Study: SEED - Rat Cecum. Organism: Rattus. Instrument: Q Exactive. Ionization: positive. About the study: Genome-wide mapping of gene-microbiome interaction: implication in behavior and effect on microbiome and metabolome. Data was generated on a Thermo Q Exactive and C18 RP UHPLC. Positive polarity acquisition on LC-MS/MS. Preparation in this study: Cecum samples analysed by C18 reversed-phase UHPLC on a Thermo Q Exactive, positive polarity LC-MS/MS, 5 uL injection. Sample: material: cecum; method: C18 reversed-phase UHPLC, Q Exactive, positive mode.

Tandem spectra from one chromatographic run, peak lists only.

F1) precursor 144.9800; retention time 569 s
mz,intensity
62.929,17
103.955,13
120.965,3
121.966,100
144.982,4

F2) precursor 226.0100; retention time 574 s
mz,intensity
67.983,100
171.076,98

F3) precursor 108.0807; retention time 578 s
mz,intensity
68.050,1
108.081,100

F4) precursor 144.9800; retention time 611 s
mz,intensity
62.929,20
103.956,12
120.965,2
121.966,100
144.982,2

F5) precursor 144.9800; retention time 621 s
mz,intensity
62.929,19
77.960,1
103.955,14
121.966,100
122.964,2
144.982,3

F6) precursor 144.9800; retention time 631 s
mz,intensity
54.071,1
57.089,1
62.929,17
74.081,1
103.956,13
121.966,100
137.876,1
144.982,3

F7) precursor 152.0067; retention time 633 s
mz,intensity
52.029,9
76.053,9
88.004,100
97.010,53
98.008,14
100.014,14

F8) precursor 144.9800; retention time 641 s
mz,intensity
62.929,19
66.059,2
66.063,2
103.956,14
120.965,2
121.966,100
144.982,2

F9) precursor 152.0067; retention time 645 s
mz,intensity
88.004,100
89.002,23
97.010,33
115.964,43

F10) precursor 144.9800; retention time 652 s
mz,intensity
57.930,2
62.929,19
83.081,1
91.960,2
103.956,14
120.966,2
121.966,100
144.982,4

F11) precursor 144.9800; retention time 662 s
mz,intensity
62.929,19
67.962,2
97.975,2
103.955,15
121.966,100
144.982,2

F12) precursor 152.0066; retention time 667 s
mz,intensity
65.033,12
88.004,100
97.010,63
115.965,16

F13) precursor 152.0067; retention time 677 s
mz,intensity
54.929,8
74.107,9
88.004,100
93.044,9
95.924,8
97.010,39
115.964,13
121.899,9

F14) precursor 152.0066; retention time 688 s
mz,intensity
76.020,6
88.004,100
89.002,15
97.009,27
111.020,12
114.837,7
115.964,39
137.905,7

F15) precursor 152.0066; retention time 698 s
mz,intensity
88.004,100
97.009,25
98.008,7
100.014,11
103.086,5
111.020,12
115.964,12

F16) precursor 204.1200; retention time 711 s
mz,intensity
71.930,1
71.940,1
72.937,8
90.948,2
112.967,11
113.964,100
122.071,3
130.977,3
131.974,34
154.990,7
162.102,1
163.098,2
187.098,1
